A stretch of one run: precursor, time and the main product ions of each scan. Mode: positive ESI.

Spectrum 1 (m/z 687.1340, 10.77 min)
strong (>30%): 687.133
weak (<5%): 123.041 329.155 409.263 438.288 447.293 496.331 505.332 679.460 685.437

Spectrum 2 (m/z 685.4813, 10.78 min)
strong (>30%): 181.084 380.243 389.252 409.267 438.287 447.293 467.306 496.329 621.418 679.457

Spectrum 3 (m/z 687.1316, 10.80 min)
strong (>30%): 687.131
weak (<5%): 380.245 389.249 409.265 438.285 447.291 467.306 505.332 563.373 685.437

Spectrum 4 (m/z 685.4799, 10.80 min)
strong (>30%): 380.245 389.248 409.267 438.284 447.291 467.308 496.329 505.331 621.416 679.460

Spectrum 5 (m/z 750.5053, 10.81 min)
strong (>30%): 750.505
weak (<5%): 123.041 137.057 197.078 237.110 329.155 403.192 446.285 447.289 505.329

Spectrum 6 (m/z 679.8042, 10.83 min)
strong (>30%): 117.091 380.242 389.249 409.264 438.286 447.292 467.306 496.328 496.829 525.348

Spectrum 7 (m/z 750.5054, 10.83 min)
strong (>30%): 750.505
weak (<5%): 123.041 181.084 197.079 209.078 211.093 255.122 329.157 388.241 403.195

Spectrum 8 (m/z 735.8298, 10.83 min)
strong (>30%): 735.829
weak (<5%): 123.042 137.057 181.082 197.078 209.078 329.157 686.795 687.134 687.463

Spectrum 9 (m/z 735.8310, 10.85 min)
strong (>30%): 735.830
weak (<5%): 123.042 137.058 197.079 255.118 329.156 403.195 686.798 687.129 687.467

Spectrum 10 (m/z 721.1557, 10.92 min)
strong (>30%): 721.154
weak (<5%): 123.042 181.083 223.092 237.108 253.105 255.118 329.155 431.274 718.715

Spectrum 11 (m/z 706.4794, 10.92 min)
strong (>30%): 706.479
weak (<5%): 123.042 137.058 181.082 197.077 237.109 255.120 329.155 447.288 467.310

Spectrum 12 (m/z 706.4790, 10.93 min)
strong (>30%): 706.479
weak (<5%): 123.042 137.057 181.084 195.098 197.078 255.120 329.155 438.285 467.306

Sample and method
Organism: Mus musculus
Instrument: maXis
Preparation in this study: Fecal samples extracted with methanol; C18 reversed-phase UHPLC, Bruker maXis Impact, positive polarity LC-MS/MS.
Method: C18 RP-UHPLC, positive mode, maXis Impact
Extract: methanol
Material: feces
Title: SEED Mouse Fecal
Keywords: mouse, fecal, SEED
